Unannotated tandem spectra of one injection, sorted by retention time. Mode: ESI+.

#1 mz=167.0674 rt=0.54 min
107.0667=3
108.0421=4
109.0257=3
109.0510=3
120.0131=3
120.0414=4
120.0808=100
121.0824=18
123.0464=5
123.0894=3
124.0753=4
149.0216=3
149.0433=3
167.0695=75

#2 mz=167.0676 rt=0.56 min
93.0767=5
95.0824=5
103.0525=7
109.0628=6
120.0794=100
121.0835=15
122.0577=7
123.0452=7
125.0581=9
139.0442=7
149.0231=6
149.0560=6
155.0275=5
167.0677=85

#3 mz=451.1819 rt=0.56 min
149.0584=4
194.0599=4
228.1145=10
230.0836=7
237.0822=5
239.0891=5
253.1103=4
255.0448=4
258.0608=4
271.0637=5
271.1207=100
272.1230=22
289.1260=15
451.1802=55

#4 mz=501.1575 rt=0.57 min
145.0468=7
197.0127=7
201.0423=7
207.0622=10
224.0830=7
227.0846=8
259.1758=7
269.1061=7
279.1125=7
285.7343=7
316.1438=7
317.0824=15
323.1068=7
501.1585=100

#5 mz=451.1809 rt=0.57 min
129.0733=3
152.0981=4
199.0968=5
212.0754=7
228.1162=7
230.0749=4
239.0842=4
249.1001=5
271.1179=100
272.1179=19
283.1099=4
289.1292=17
332.1102=4
451.1829=56

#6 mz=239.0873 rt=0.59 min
137.0804=6
179.0597=13
180.0882=6
186.0762=6
192.0717=6
196.0712=7
196.9841=10
218.0660=6
220.0959=11
221.0752=11
221.1008=7
222.0785=10
223.1396=7
239.0876=100

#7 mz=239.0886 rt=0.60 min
110.0985=7
137.0341=6
141.0911=6
151.0522=7
151.0757=11
156.0652=8
159.0297=6
175.1230=6
175.1592=6
196.0940=8
220.0611=7
220.1348=10
221.0829=7
239.0896=100

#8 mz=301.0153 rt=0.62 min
141.0521=3
157.0821=3
157.1000=3
159.0778=4
169.0170=5
185.0825=13
186.0900=32
187.0883=3
204.0300=9
221.0592=100
222.0600=8
223.0532=10
299.1194=4
301.0152=14

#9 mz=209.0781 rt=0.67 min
84.0452=6
93.0691=7
108.0778=8
117.0396=6
123.0398=14
151.0685=6
157.0143=11
162.0908=9
163.1092=8
167.0609=10
173.0741=6
199.0674=8
201.0414=7
209.0760=100

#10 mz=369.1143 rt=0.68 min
167.0412=6
171.0863=6
181.0861=9
183.1012=7
184.0702=7
194.0815=8
199.0342=9
199.0956=8
206.0476=13
209.0811=12
211.0893=10
225.1025=6
239.0882=14
369.1152=100

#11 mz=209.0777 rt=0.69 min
85.0492=8
103.0391=7
115.0039=7
131.0361=8
140.0681=10
141.0956=11
152.0918=8
162.0620=8
173.0654=9
181.0829=10
187.0300=9
192.0760=10
200.0813=17
209.0773=100

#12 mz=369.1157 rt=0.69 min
155.1061=8
167.0664=12
181.0899=12
186.0825=9
206.0586=13
209.0777=19
211.0923=9
215.0534=10
251.1448=9
268.0765=10
278.0733=9
343.0782=9
367.1687=10
369.1117=100

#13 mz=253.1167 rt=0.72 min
97.0668=6
99.0482=5
108.0309=4
115.0736=6
121.0394=17
159.0526=9
162.0788=6
164.0750=5
171.0268=6
173.1409=5
175.0848=7
235.1083=90
236.1060=10
253.1179=100

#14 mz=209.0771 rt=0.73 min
109.0130=5
115.0883=8
147.0782=5
161.0830=4
162.0536=4
164.0699=4
165.1002=4
167.0700=23
170.9890=4
186.0705=5
190.0725=8
193.0918=4
200.0750=7
209.0804=100

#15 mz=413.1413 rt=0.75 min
157.0837=12
185.0416=6
209.0840=8
211.0900=10
223.1066=8
225.0683=19
225.1104=36
226.1088=6
235.7493=6
239.0922=7
240.1201=6
241.1071=20
411.1248=7
413.1447=100

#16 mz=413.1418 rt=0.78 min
115.0793=5
167.0763=5
211.0888=10
215.0571=5
223.1106=6
225.0799=10
225.1111=30
227.0885=8
241.1010=6
250.0799=12
251.0915=5
298.9853=5
411.1431=11
413.1444=100

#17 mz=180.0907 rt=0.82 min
93.0682=6
97.0275=5
115.0424=4
123.0421=6
135.0601=9
137.0225=7
138.0526=4
141.0224=4
153.0715=4
159.0464=9
162.0821=25
171.0857=100
173.1823=4
180.0910=42

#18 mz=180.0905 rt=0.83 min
95.0509=4
97.0624=3
100.0100=4
100.0429=5
118.0431=4
125.0990=9
145.0484=3
150.0638=3
155.0884=4
157.0350=3
162.0796=44
171.0850=100
172.0897=4
180.0892=19

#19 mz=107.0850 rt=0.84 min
79.0532=21
91.0540=13
105.0687=21
105.1026=7
107.0872=100

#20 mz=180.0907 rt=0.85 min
109.0418=7
118.0327=2
119.0648=2
122.0290=2
125.0946=5
143.1099=3
144.0599=3
144.1082=4
149.0580=3
162.0552=3
162.0808=9
163.0828=4
171.0860=100
180.0896=34

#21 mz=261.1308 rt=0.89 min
125.0960=4
143.1091=4
162.0783=8
171.0851=38
172.0863=3
173.0804=3
180.0910=84
181.0522=3
181.0923=4
199.0646=7
217.0751=3
261.1317=100

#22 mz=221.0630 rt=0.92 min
99.0793=13
108.0880=15
135.0770=13
143.0028=17
145.0851=13
165.0506=14
167.0732=13
167.1102=48
185.0816=30
186.0895=100
187.0930=21
188.0214=14
191.0537=18
218.0445=31

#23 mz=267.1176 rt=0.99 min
119.0419=8
120.0873=8
135.0821=8
160.0716=6
170.0812=8
171.0850=7
178.0814=8
184.8826=6
192.0345=6
233.1564=7
247.1430=8
249.0774=8
265.1117=9
267.1211=100

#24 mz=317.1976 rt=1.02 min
87.0460=11
97.0630=38
139.0455=7
141.0908=100
142.0461=9
157.0847=20
159.1026=41
168.0565=7
187.0763=8
194.0465=7
197.0500=12
221.0484=9
266.1587=7
301.2126=7

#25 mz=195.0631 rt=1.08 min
81.0531=10
89.0593=10
117.0578=10
118.0657=7
124.9970=7
135.0463=8
136.0768=7
139.0462=8
149.0551=9
151.0357=9
152.0713=15
175.0282=7
185.0704=9
195.0660=100

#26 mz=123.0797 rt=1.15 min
81.0318=6
81.0665=5
95.0866=23
110.0275=6
123.0807=100

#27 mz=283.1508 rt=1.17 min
87.0444=7
171.0592=8
187.0355=7
192.0612=9
202.0828=8
205.1383=9
211.0169=7
225.1064=11
232.0287=7
247.1189=10
264.1185=12
265.1010=8
265.2073=9
283.1498=100

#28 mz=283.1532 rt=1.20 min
100.0445=7
115.9721=7
121.0662=8
145.0508=10
165.0436=6
167.1062=8
181.0010=7
188.1151=7
191.0829=7
211.0688=7
237.0469=7
241.0942=8
247.1216=7
283.1520=100

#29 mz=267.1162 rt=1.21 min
121.0393=4
123.0816=5
124.0760=7
133.1003=8
150.0631=4
161.0593=6
163.0072=4
165.1191=6
183.0626=4
194.0949=6
205.0609=6
221.1081=5
265.1385=4
267.1193=100

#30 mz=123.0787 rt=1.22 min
79.0526=4
93.0700=5
95.0872=20
109.0527=8
123.0798=100

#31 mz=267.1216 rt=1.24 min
126.0457=5
127.0758=5
150.1039=5
156.0441=6
159.0910=5
162.0601=8
170.9960=5
186.0909=5
193.0836=7
210.0820=8
226.9537=6
242.0678=5
247.1426=6
267.1217=100

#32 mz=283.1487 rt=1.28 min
97.0246=6
122.1028=5
126.0327=4
180.1184=6
181.0850=5
185.0836=5
247.1005=6
257.0737=5
259.0654=5
265.0507=5
265.1416=7
265.2378=6
281.1151=6
283.1507=100

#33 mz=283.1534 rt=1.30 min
81.0696=6
115.9720=6
119.0445=6
121.0664=7
145.0520=7
149.0923=7
161.0961=6
176.9871=6
193.1437=7
218.1289=6
247.1297=9
265.1678=8
267.1588=10
283.1537=100

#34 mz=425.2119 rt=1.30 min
123.0431=8
139.0385=23
140.0409=4
147.0466=3
165.0561=4
207.0632=6
223.0941=98
224.0973=14
225.1097=100
226.1175=7
227.0916=5
268.0839=3
291.0883=29
292.0908=4

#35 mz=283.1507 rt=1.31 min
103.0379=8
105.0456=10
115.0281=13
137.0709=10
174.0510=8
187.0779=9
220.0690=12
238.1455=8
239.0477=13
265.1056=10
265.1400=13
266.1722=8
281.1359=11
283.1530=100

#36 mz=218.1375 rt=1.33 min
95.0861=3
99.0444=7
125.0599=4
127.0764=4
137.0957=5
141.0929=5
155.1056=13
165.0915=5
167.1056=5
183.1012=100
184.1050=17
185.1071=4
201.1151=12
218.1368=4

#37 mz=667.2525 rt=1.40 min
138.1045=12
193.0198=10
205.1060=10
281.0064=8
281.1189=14
300.9982=8
383.1302=11
384.1377=10
467.0457=8
467.1546=100
468.1517=25
469.1663=21
522.1756=8
525.5773=8

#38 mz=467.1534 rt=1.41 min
184.0695=11
223.0954=44
225.1033=12
239.0672=13
241.0984=14
263.0887=14
265.1060=18
265.1417=15
267.0789=27
267.1202=100
268.1281=17
269.1347=28
330.1125=14
467.1483=68

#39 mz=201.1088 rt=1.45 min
95.0866=9
97.0689=10
99.0419=10
123.0785=10
127.0760=21
137.0988=12
141.0852=9
155.1102=10
165.0946=14
166.0955=9
182.0882=21
183.1021=100
184.0766=10
201.1104=30

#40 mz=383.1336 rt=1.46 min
145.0689=6
160.0576=4
183.0990=33
189.0636=6
223.0587=5
223.0955=100
224.0823=8
224.1020=11
225.1071=5
250.0849=5
288.1397=6
337.0447=5
367.1547=4
383.1302=90

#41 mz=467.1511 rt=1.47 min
183.0934=15
223.0940=19
225.1006=19
250.0739=14
265.1066=32
265.1373=23
267.1197=94
269.1365=21
283.1505=12
297.1267=18
299.1449=12
305.1047=24
306.0979=12
467.1552=100

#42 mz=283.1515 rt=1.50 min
81.0357=4
111.0430=4
123.0478=4
127.0732=5
139.0376=4
172.1017=4
203.0712=4
205.1072=4
209.0872=4
221.0481=5
223.1094=6
260.0750=5
281.1361=6
283.1520=100

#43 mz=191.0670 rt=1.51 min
110.0951=8
123.0739=8
129.0414=11
136.9934=7
137.0934=11
144.1021=11
144.9581=8
157.9930=7
167.9732=7
168.0685=9
171.0540=8
175.0735=7
186.0824=11
191.0686=100

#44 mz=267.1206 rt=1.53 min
101.0543=15
133.0995=9
146.0381=10
160.0753=8
191.0072=9
195.0174=9
198.1080=9
207.1019=9
209.0782=13
210.0779=12
224.0954=13
248.0941=13
265.0739=10
267.1171=100

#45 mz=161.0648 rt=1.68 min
97.0985=9
100.1037=8
126.0446=6
129.0346=9
139.0489=25
142.0926=7
145.0005=7
145.0174=8
148.0550=11
161.0665=100

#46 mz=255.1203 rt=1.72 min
116.0295=12
127.0718=9
133.0833=8
149.0928=18
160.0774=10
161.0583=12
175.0061=13
175.0706=8
192.0529=9
221.1181=8
236.1412=12
237.1667=15
239.1595=9
255.1208=100

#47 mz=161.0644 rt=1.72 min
97.0712=5
98.0660=5
113.9941=4
114.0911=8
120.0327=9
124.0533=5
124.9873=6
126.0434=5
137.0075=6
137.0400=7
138.0414=7
139.0515=13
147.0714=7
161.0648=100

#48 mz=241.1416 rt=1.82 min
95.0859=12
99.0440=8
123.1202=5
127.0751=7
128.0269=9
136.1169=5
137.0656=5
147.0759=6
183.1105=7
194.1183=7
207.0978=9
207.1378=6
223.0937=7
241.1404=100

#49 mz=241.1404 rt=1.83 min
81.0749=3
85.0669=3
107.0849=3
140.1104=2
141.0512=3
153.1246=3
185.0759=3
205.1232=6
222.1660=3
223.0979=4
224.1034=3
231.0480=3
231.1085=3
241.1404=100

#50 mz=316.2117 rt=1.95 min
102.0918=32
115.0376=3
123.1141=14
170.0554=4
185.0835=6
194.0561=9
197.0806=12
209.0781=15
227.0913=12
263.0896=6
265.1372=5
281.1007=11
283.1611=4
316.2133=100

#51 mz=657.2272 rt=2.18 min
116.0245=2
156.0110=35
157.0127=4
207.1362=5
271.0325=100
272.0343=14
273.0284=7
409.1834=2

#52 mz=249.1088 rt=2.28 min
95.0488=12
144.0606=9
159.0804=8
166.0573=9
187.0773=15
189.1225=10
191.1063=9
200.0755=15
204.1105=8
220.0925=8
228.0667=11
231.0909=8
233.1207=15
249.1107=100

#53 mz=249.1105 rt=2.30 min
91.0554=13
128.0604=9
129.0655=8
133.1007=9
157.0853=8
167.0686=9
171.0760=14
189.0997=14
203.0647=11
213.1186=13
221.1194=8
231.1286=8
237.0469=9
249.1098=100

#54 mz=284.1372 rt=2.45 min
99.0464=5
108.0440=18
123.0788=4
130.0148=4
153.0915=8
156.0108=100
157.0178=5
165.0919=4
183.1004=6
187.0778=9
196.0873=21
205.0915=9
247.1314=6
265.1416=11

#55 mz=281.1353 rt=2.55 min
95.0473=5
99.0437=4
109.1003=4
125.0611=5
135.0833=4
139.0396=7
139.0695=5
165.0856=7
183.1023=4
203.1098=5
225.1108=7
264.1591=7
265.1407=6
281.1356=100

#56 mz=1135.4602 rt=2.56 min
167.0702=3
219.1012=32
220.1039=3
237.1112=22
238.1159=3
249.1118=100
250.1134=13
251.1198=5
267.1224=75
268.1254=11
391.1741=4
417.1549=6
421.1855=3
429.1769=4

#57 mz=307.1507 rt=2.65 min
95.0485=3
107.0867=6
127.0388=6
135.0794=4
149.0247=4
155.1067=6
166.0832=6
201.0869=5
215.0670=6
230.1146=4
289.1552=8
305.0645=4
305.1371=8
307.1528=100

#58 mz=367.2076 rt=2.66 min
119.0868=6
123.0810=4
131.0863=3
151.0755=5
191.1013=4
235.0963=5
236.1346=6
313.1810=4
347.1918=5
349.2013=16
351.2066=4
365.1598=12
365.1923=22
367.2089=100

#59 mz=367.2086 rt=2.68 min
99.0436=5
135.0809=4
145.1002=8
148.0494=8
153.0940=5
218.1257=15
219.1351=5
236.1395=78
237.1414=8
331.1902=9
349.1970=6
365.1599=15
365.1938=19
367.2082=100

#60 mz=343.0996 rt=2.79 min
99.0411=6
122.0340=7
125.0609=5
131.0480=5
135.0819=6
137.0590=52
151.0763=7
163.0766=15
181.0495=100
182.0517=7
199.0590=11
227.1649=7
325.0916=15
327.1565=7

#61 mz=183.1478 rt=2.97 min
85.0647=5
99.0827=7
109.1007=3
110.0944=3
123.0839=5
154.0741=4
155.0355=3
155.0671=5
156.1383=100
157.1516=5
165.0861=10
167.1353=4
171.0682=6
183.1511=73

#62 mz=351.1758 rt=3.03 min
97.0631=4
109.0632=4
147.0802=4
205.1224=5
213.1226=4
251.1290=6
293.1703=13
315.1909=6
331.1754=4
333.1668=15
333.2022=5
335.1793=4
349.1637=19
351.1773=100

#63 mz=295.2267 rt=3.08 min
107.0841=56
133.0670=64
133.0977=53
135.1172=53
141.0904=69
143.1039=53
153.0819=57
173.1326=100
259.2075=72
277.1468=86
277.1838=52
277.2152=76
278.1380=50
295.2238=99

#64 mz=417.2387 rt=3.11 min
89.0588=26
133.0855=14
155.0995=7
166.0892=17
167.0705=100
168.0759=7
173.0609=13
177.1118=14
181.0501=19
205.0896=7
233.0823=10
235.0986=8
387.1465=12
388.1424=6

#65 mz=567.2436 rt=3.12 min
149.0948=6
181.0491=100
182.0538=11
184.0695=3
189.1267=3
199.0585=12
207.1364=9
208.1405=3
325.0931=5
325.1977=4
343.1023=20
344.0973=2
565.3094=5
567.2420=3

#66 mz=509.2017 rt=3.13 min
140.0450=2
142.0257=3
155.0677=3
181.0488=100
182.0522=15
183.0572=2
199.0594=7
267.1532=2
325.0944=5
343.1014=18
507.2645=5

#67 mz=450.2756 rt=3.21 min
80.0548=19
89.0588=70
102.0701=15
124.0792=20
133.0847=100
146.0929=20
155.0981=49
177.1118=98
199.1230=26
221.1379=27
243.1528=27
433.2457=24
447.2270=16
448.2348=15

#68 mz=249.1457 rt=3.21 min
83.0485=5
95.0953=5
139.0759=6
142.0634=5
147.1175=5
163.1126=5
171.1181=5
172.0781=8
183.0144=5
190.1184=6
193.0485=5
218.1077=5
231.1355=6
249.1455=100

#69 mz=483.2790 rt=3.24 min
89.0588=100
133.0854=75
144.0781=27
155.1028=14
166.0898=44
177.1121=62
188.1021=46
199.1274=12
210.1162=22
221.1397=39
232.1276=11
481.2041=10
481.2463=26
481.2972=13

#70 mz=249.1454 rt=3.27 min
97.0657=6
142.9999=5
145.0994=5
147.1119=7
152.0614=4
175.0385=62
176.0449=6
191.0997=5
205.1575=5
231.1009=80
231.1798=5
232.1068=19
232.1316=7
249.1458=100

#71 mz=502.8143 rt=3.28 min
89.0602=78
133.0863=100
144.0763=31
155.0984=19
166.0907=36
177.1137=70
188.1024=34
210.1163=30
211.1702=14
221.1388=31
232.1333=31
254.1452=14
265.1649=21
305.1341=18

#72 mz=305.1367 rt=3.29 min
127.1113=4
143.0692=4
147.1162=4
149.0953=4
171.0993=3
184.0930=3
200.1025=3
213.1318=3
245.0722=3
267.1644=3
269.1761=3
286.1910=3
303.1209=4
305.1373=100

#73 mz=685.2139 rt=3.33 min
155.0715=2
181.0493=100
182.0521=11
199.0582=4
237.0897=6
279.0994=3
297.1125=19
298.1165=5
307.0791=3
325.0964=3
343.1017=29
344.1033=5
683.3798=2

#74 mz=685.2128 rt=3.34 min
155.0687=2
181.0491=100
182.0526=10
199.0572=9
237.0943=4
297.1120=24
298.1174=5
307.0835=3
343.1053=44
344.1067=8
683.2273=3

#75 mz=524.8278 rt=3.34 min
89.0603=82
133.0848=58
155.1016=27
166.0918=25
177.1124=52
181.0502=42
188.1037=63
199.1218=39
210.1170=29
221.1103=24
232.1298=23
267.1575=51
522.2435=32
523.2864=100

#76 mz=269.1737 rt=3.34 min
101.0590=52
115.0366=52
123.1147=63
124.1220=51
125.0588=59
125.0960=45
147.1148=63
173.1290=76
183.1035=62
209.1581=100
233.1577=69
237.1489=44
250.1534=51
267.1581=56

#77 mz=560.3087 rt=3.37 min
133.0836=8
137.0938=4
177.1111=9
188.1040=5
210.1158=5
221.1402=5
232.1297=9
276.1580=4
549.3160=6
549.8193=6
557.2887=8
557.8254=12
558.3337=5
560.3097=100

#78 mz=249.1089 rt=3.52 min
101.0673=14
107.0894=12
119.0859=11
130.9491=13
149.1025=10
161.0977=13
183.0427=11
184.1109=14
192.1433=10
193.1167=15
203.1130=11
209.1024=10
235.1003=10
249.1113=100

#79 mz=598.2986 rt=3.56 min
86.0962=2
124.9991=5
184.0731=100
185.0767=9
595.3029=2
595.3658=7
596.3506=2
598.2982=69

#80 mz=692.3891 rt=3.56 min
89.0601=10
133.0849=13
311.2186=8
349.1981=12
351.2153=63
352.2219=11
367.2118=11
379.2125=11
681.4031=13
681.8959=8
689.3645=11
689.9106=34
690.4092=22
692.3874=100

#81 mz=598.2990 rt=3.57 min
124.9999=4
184.0729=100
185.0754=8
595.3586=5
596.3568=4
598.2988=73

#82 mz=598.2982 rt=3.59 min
124.9999=3
184.0730=100
185.0751=5
299.1095=2
595.2612=3
595.3298=8
595.3655=7
596.3257=2
596.3557=3
598.2987=58

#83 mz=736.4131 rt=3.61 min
335.1855=6
351.2109=13
365.1912=6
379.2141=7
391.2089=10
393.2282=7
405.2206=7
437.2407=6
725.4213=8
725.9183=6
733.4035=6
733.9362=35
734.4444=31
736.4169=100

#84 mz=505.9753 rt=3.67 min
89.0581=60
102.0642=41
123.0807=26
124.0793=19
125.0952=24
133.0863=100
155.0991=27
165.0883=21
177.1110=21
209.1145=19
245.1404=20
251.1275=24
503.2559=29
503.2873=23

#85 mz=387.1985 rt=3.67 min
81.0680=22
83.0886=20
109.0665=18
123.0816=21
127.0732=18
139.0730=27
151.0765=17
201.1335=16
249.1534=17
269.0833=17
335.2221=18
385.1873=20
385.2487=24
387.1995=100

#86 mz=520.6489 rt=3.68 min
80.0549=16
89.0592=86
102.0681=20
124.0824=36
133.0864=100
146.0947=27
155.0967=33
168.1105=22
177.1139=89
199.1261=14
221.1378=17
291.1593=17
518.2905=12
518.3337=12

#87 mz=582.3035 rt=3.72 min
143.1051=4
149.0995=5
184.0731=100
185.0777=6
199.1239=4
215.1252=5
265.1422=4
335.1783=4
351.2166=5
561.3565=4
579.2736=11
579.3480=30
580.3454=13
582.3027=65

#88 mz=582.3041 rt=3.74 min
89.0602=6
124.9966=6
133.0851=7
167.1055=4
184.0734=100
185.0763=4
210.1205=4
351.2029=4
353.2002=4
564.3090=6
579.2583=4
579.3455=28
580.3578=16
582.3048=55

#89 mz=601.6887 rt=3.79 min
89.0600=59
109.0636=29
127.0764=24
133.0844=100
166.0919=44
177.1133=79
184.0749=35
199.1239=28
221.1397=31
233.1528=23
293.1666=22
598.3607=25
599.3157=50
599.3648=26

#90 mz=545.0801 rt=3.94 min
80.0531=23
89.0588=92
102.0683=32
124.0804=58
133.0855=100
146.0931=40
155.1000=24
175.0960=18
177.1121=41
199.1268=27
219.1122=12
221.1370=39
267.1682=16
509.3043=12

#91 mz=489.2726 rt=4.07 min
155.1016=71
183.1079=43
225.1492=52
227.1270=51
251.1229=51
265.1407=74
335.1912=54
427.2428=44
451.2672=73
453.2712=49
471.2696=42
473.2911=52
487.2313=100
487.2742=94
